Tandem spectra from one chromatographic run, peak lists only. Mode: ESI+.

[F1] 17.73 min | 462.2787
(137.1271,4)|(138.1483,4)|(139.1130,8)|
(150.0876,15)|(151.0423,23)|(152.0707,5)|
(153.0995,15)|(154.0464,2)|(163.0239,3)|
(167.0806,35)|(168.0442,3)|(177.1122,10)|
(181.0556,100)|(182.0797,86)|(183.0890,8)|
(191.1099,8)|(297.2008,3)|(302.0844,3)|
(401.3226,4)|(402.3794,3)|(415.2295,9)|
(429.3894,27)|(430.3673,9)|(431.2812,5)|
(432.1751,2)|(443.2066,12)|(444.2380,3)|
(460.3530,2)

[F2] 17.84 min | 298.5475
(117.0844,75)|(133.0925,32)|(147.1454,24)|
(169.0522,19)|(184.1191,22)|(186.0217,35)|
(199.0748,44)|(207.2411,24)|(227.9593,32)|
(230.7718,30)|(241.1816,50)|(250.7714,22)|
(251.2395,28)|(252.7895,32)|(253.0877,36)|
(269.0573,21)|(272.7406,52)|(273.7885,42)|
(276.9584,28)|(279.1311,48)|(280.0070,100)|
(282.3379,29)|(283.1490,21)

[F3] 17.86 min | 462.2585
(137.0577,2)|(138.0653,4)|(139.0698,3)|
(150.1043,5)|(151.1111,12)|(152.0397,2)|
(153.0812,19)|(154.1054,4)|(165.0862,3)|
(167.0707,17)|(177.1357,9)|(181.0767,100)|
(182.1009,46)|(183.0784,3)|(191.1291,7)|
(401.4240,7)|(415.2175,2)|(429.3716,21)|
(430.3474,13)|(443.1860,6)

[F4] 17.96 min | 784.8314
(233.7833,42)|(457.3347,63)|(502.5223,60)|
(511.1116,34)|(598.4272,47)|(599.4714,77)|
(601.5734,43)|(616.6169,54)|(622.1104,55)|
(648.0530,34)|(687.2338,43)|(735.8230,34)|
(738.4539,69)|(739.6490,41)|(740.5564,38)|
(742.0403,46)|(742.6263,38)|(760.5953,45)|
(761.5197,48)|(761.9150,52)|(763.8466,100)|
(765.0190,48)|(766.5695,37)|(767.2021,43)|
(772.1223,57)|(778.6309,40)|(779.6047,63)|
(781.5084,39)

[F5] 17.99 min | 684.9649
(282.3027,6)|(324.9265,2)|(355.0302,7)|
(358.9404,3)|(428.3146,2)|(429.0351,28)|
(430.0482,10)|(431.0132,5)|(630.6183,5)|
(631.5268,2)|(648.6339,11)|(649.5057,3)|
(649.8279,2)|(657.9294,3)|(664.6346,5)|
(665.6727,4)|(666.6453,100)|(667.6374,49)|
(668.3615,25)|(668.6470,8)|(669.3201,4)

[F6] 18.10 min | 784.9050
(499.1806,37)|(506.0616,31)|(561.7820,49)|
(581.1562,42)|(589.9349,33)|(599.3284,48)|
(616.4281,34)|(622.1570,35)|(642.3658,32)|
(682.8730,41)|(699.5116,35)|(720.5202,54)|
(736.3289,45)|(736.5057,44)|(736.8724,33)|
(738.0834,65)|(739.0041,100)|(739.4728,58)|
(741.5480,68)|(743.9796,43)|(758.9981,33)|
(763.1937,33)|(763.4045,47)|(764.4717,53)|
(765.3752,52)|(766.8599,33)|(767.3256,65)|
(772.8753,39)

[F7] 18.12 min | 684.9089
(282.2303,5)|(355.0318,4)|(429.0515,17)|
(429.9798,4)|(648.5967,8)|(649.6096,5)|
(665.5740,4)|(666.6650,100)|(667.6260,46)|
(668.3558,23)|(668.5922,5)|(668.7957,3)

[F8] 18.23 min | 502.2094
(215.0254,16)|(281.0691,23)|(283.1011,31)|
(295.0716,15)|(352.9822,19)|(354.9795,15)|
(373.0154,16)|(374.0274,23)|(380.0140,29)|
(381.0141,17)|(382.0585,32)|(386.1077,17)|
(399.4898,16)|(408.9152,17)|(418.9753,18)|
(419.4789,16)|(420.0181,100)|(421.1441,20)|
(431.9946,15)|(446.0485,36)|(454.2309,16)|
(459.2059,26)|(473.0185,22)|(474.0722,31)|
(480.8547,16)|(481.4680,17)|(483.2182,58)|
(485.2642,38)

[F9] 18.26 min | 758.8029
(267.0699,39)|(344.1919,43)|(563.4620,40)|
(588.2128,56)|(612.9157,31)|(630.5219,29)|
(638.6193,29)|(646.8397,38)|(664.5685,49)|
(667.8337,38)|(670.4608,29)|(680.0156,50)|
(700.4527,33)|(701.1785,29)|(710.5233,52)|
(711.5027,35)|(713.4684,33)|(735.0673,35)|
(736.8527,29)|(738.5026,100)|(739.2868,32)|
(739.6718,38)|(739.9890,31)|(740.5244,52)|
(741.3644,38)|(744.8348,32)|(747.9938,53)|
(749.5533,35)

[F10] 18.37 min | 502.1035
(165.0803,20)|(188.9929,18)|(281.1673,24)|
(283.1094,64)|(283.9508,18)|(295.0959,25)|
(354.9897,19)|(372.9839,31)|(380.0295,33)|
(381.9540,45)|(382.9737,25)|(410.0547,20)|
(419.1432,22)|(420.0536,100)|(420.9997,27)|
(456.0034,22)|(462.9990,21)|(471.1414,19)|
(473.0101,32)|(474.1459,27)|(475.0510,24)|
(478.0947,17)|(479.9301,18)|(482.6704,27)|
(483.2489,61)|(484.0185,17)|(485.0647,17)|
(486.0326,17)

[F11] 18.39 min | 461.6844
(138.0798,6)|(151.0150,12)|(153.0345,18)|
(177.0700,16)|(181.0804,100)|(182.0954,22)|
(192.0813,4)|(325.9280,4)|(339.7478,6)|
(342.0842,4)|(358.0235,5)|(380.4264,6)|
(391.2487,4)|(401.3989,4)|(415.1888,7)|
(415.8372,4)|(420.1139,4)|(425.0920,4)|
(429.3935,35)|(431.3204,5)|(433.8475,4)|
(438.7619,4)|(439.5006,9)|(439.9497,4)|
(443.2070,19)|(444.0468,4)|(445.1321,6)|
(445.4968,5)

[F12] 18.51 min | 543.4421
(361.8709,25)|(398.7614,17)|(462.0406,14)|
(463.0365,11)|(496.7034,12)|(520.0035,100)|
(520.9088,50)|(521.3761,45)|(521.8541,77)|
(522.3848,94)|(522.8674,58)|(523.1615,70)|
(523.5951,72)|(523.9398,39)|(524.1195,29)|
(524.3705,37)|(525.1487,42)|(525.5148,23)|
(525.8217,24)|(526.2361,21)|(526.8285,18)|
(527.2779,22)|(527.4562,10)|(528.0726,13)|
(530.2117,12)|(530.8344,12)|(536.2229,13)|
(538.3353,10)

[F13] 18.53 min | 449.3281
(191.0315,31)|(245.0386,13)|(285.1342,46)|
(295.0844,14)|(297.1933,19)|(328.9377,10)|
(376.1877,12)|(392.6782,12)|(403.2074,16)|
(404.8222,25)|(405.1961,18)|(405.7840,16)|
(406.1387,12)|(406.7634,23)|(408.6891,17)|
(410.9281,11)|(414.3972,12)|(420.6561,19)|
(421.1241,17)|(422.2434,24)|(422.7810,11)|
(425.1522,10)|(428.2297,10)|(429.2909,23)|
(429.8442,13)|(431.1088,100)|(432.0772,38)|
(432.9222,36)

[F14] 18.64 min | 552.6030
(359.8494,17)|(361.8757,100)|(362.9232,8)|
(472.2553,6)|(472.8236,8)|(473.8960,7)|
(475.4095,8)|(479.9189,6)|(490.1129,15)|
(490.9885,14)|(491.4779,9)|(491.7491,10)|
(492.2476,12)|(493.1002,8)|(493.7970,6)|
(494.0379,7)|(494.4088,10)|(494.6541,9)|
(494.8896,8)|(495.3064,8)|(495.6560,12)|
(496.7189,6)|(502.0215,17)|(502.4947,23)|
(508.0661,9)|(521.2220,7)|(523.0800,8)|
(523.5691,10)

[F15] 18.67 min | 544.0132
(361.9085,20)|(498.5527,12)|(502.0767,13)|
(515.6514,7)|(520.0060,100)|(520.8915,42)|
(521.2008,68)|(521.4813,62)|(522.0247,98)|
(522.5546,73)|(523.0448,67)|(523.3577,18)|
(523.6482,53)|(523.8555,14)|(524.1542,52)|
(524.6841,20)|(525.0817,24)|(525.3669,12)|
(525.6785,11)|(525.9639,13)|(526.9813,24)|
(527.6707,10)|(527.9683,13)|(528.7645,13)|
(529.4496,10)|(530.2643,8)|(530.7490,9)|
(533.9308,7)

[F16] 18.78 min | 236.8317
(108.0537,7)|(118.0409,100)|(133.0830,2)|
(134.0201,2)|(140.9902,3)|(149.9880,8)|
(157.1949,4)|(161.0418,3)|(162.1150,4)|
(163.1154,4)|(166.9914,2)|(175.1602,17)|
(177.1422,7)|(178.0884,10)|(181.9347,2)|
(189.0233,3)|(189.2406,5)|(190.9278,3)|
(193.0917,4)|(194.9970,10)|(199.9692,3)|
(207.0314,12)|(207.1760,3)|(217.0518,37)|
(217.9411,4)|(219.0650,8)|(220.0417,4)|
(235.0478,4)

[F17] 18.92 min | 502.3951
(247.9021,14)|(283.1793,55)|(284.1055,15)|
(352.9805,14)|(354.9755,19)|(359.9839,15)|
(371.0571,16)|(372.9954,19)|(380.0155,20)|
(381.9566,15)|(382.9393,37)|(393.0779,14)|
(406.9777,17)|(419.0279,34)|(420.0108,100)|
(420.5099,48)|(445.0192,15)|(446.0793,47)|
(455.0014,26)|(456.9854,17)|(458.0924,18)|
(461.1813,16)|(473.0613,33)|(473.7836,23)|
(474.1454,28)|(476.1619,20)|(480.6657,15)|
(487.1197,16)

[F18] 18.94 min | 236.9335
(107.9787,5)|(118.0599,100)|(131.1202,4)|
(135.1385,3)|(135.9952,3)|(143.0990,2)|
(150.0106,9)|(159.1316,2)|(161.0566,7)|
(175.0895,4)|(177.0455,16)|(189.0879,15)|
(192.9261,3)|(195.0487,25)|(199.1660,6)|
(206.9977,4)|(217.0676,34)|(217.9923,9)|
(219.9692,3)

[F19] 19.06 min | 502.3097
(188.9909,19)|(210.9907,22)|(215.0845,50)|
(239.9903,38)|(268.9906,29)|(285.1155,36)|
(308.9594,48)|(320.0218,52)|(372.9597,100)|
(380.0219,63)|(384.0845,38)|(390.2092,35)|
(406.0403,48)|(407.0528,33)|(419.9905,80)|
(420.1934,20)|(420.4928,62)|(431.7405,33)|
(434.9927,40)|(455.1155,65)|(460.8982,23)|
(466.7719,38)|(469.1780,29)|(473.7762,20)|
(475.2560,86)|(475.9297,32)|(479.2096,44)|
(488.1779,29)

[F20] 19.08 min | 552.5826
(230.0850,51)|(361.8596,100)|(382.2160,31)|
(453.6776,26)|(462.5222,48)|(469.8342,37)|
(472.8424,62)|(477.1182,59)|(477.9599,42)|
(480.8346,37)|(490.9287,51)|(491.1761,26)|
(491.4757,37)|(493.5884,42)|(494.1163,29)|
(494.4395,43)|(494.7703,26)|(495.8336,30)|
(499.4030,42)|(502.1157,60)|(504.4594,26)|
(507.0458,61)|(508.1162,30)|(508.5843,49)|
(523.9026,49)|(524.1549,33)|(535.5846,72)|
(548.3972,85)

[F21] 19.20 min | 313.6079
(103.1042,60)|(122.9847,47)|(124.0226,27)|
(137.0550,80)|(149.0532,50)|(160.9277,56)|
(177.0861,59)|(185.0528,38)|(201.1156,38)|
(214.0339,40)|(214.8969,87)|(222.1155,78)|
(225.1155,83)|(227.0219,68)|(239.1158,51)|
(240.8031,67)|(252.9906,67)|(255.1780,42)|
(257.0687,58)|(282.8026,22)|(286.1607,63)|
(291.3024,21)|(291.8984,29)|(292.2726,86)|
(294.7156,100)|(294.8699,60)|(295.3347,31)|
(309.1786,73)

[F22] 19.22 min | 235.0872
(118.0846,14)|(128.9843,15)|(135.1011,26)|
(139.1489,25)|(144.8966,10)|(145.1118,21)|
(150.9903,14)|(157.1457,47)|(163.1432,15)|
(165.0947,10)|(173.0573,20)|(175.1886,90)|
(176.2094,13)|(187.0613,18)|(188.9649,18)|
(189.1383,10)|(190.9748,18)|(196.9906,29)|
(199.0698,44)|(206.9589,26)|(214.9638,54)|
(215.1336,49)|(216.1867,11)|(217.0505,100)|
(217.2500,10)|(217.8960,12)|(218.1652,26)|
(220.0051,43)

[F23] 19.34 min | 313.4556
(123.0503,65)|(138.1823,28)|(146.1472,35)|
(163.1466,46)|(165.0223,32)|(172.1469,24)|
(173.2099,29)|(183.1148,11)|(189.1468,78)|
(201.2406,45)|(215.2405,56)|(222.1779,55)|
(225.8034,48)|(239.1187,26)|(239.3029,72)|
(245.2080,14)|(256.0214,45)|(257.1871,92)|
(258.2394,18)|(270.1466,27)|(272.7111,69)|
(279.1784,44)|(289.2404,32)|(292.1779,21)|
(296.0841,25)|(300.0825,21)|(300.3055,61)|
(311.9448,100)

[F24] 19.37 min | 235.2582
(107.0529,20)|(111.0730,10)|(119.0357,19)|
(121.0028,15)|(133.1355,39)|(135.1573,48)|
(144.9282,11)|(147.0102,16)|(149.1417,13)|
(155.0207,18)|(157.1646,19)|(161.1120,26)|
(164.1155,15)|(173.0678,43)|(174.0999,9)|
(175.1326,100)|(176.0843,22)|(187.1020,24)|
(189.1739,30)|(191.1974,24)|(199.1978,75)|
(200.9905,13)|(206.9557,42)|(207.1734,41)|
(215.0542,62)|(216.1293,31)|(216.8904,17)|
(217.2324,78)

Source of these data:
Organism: Fungi
MS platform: amaZon X
Preparation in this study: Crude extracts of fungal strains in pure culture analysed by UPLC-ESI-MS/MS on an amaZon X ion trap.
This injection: method: UPLC-ESI-MS/MS, amaZon X; material: crude extract of pure fungal culture; setting: root endosphere isolate
Dataset: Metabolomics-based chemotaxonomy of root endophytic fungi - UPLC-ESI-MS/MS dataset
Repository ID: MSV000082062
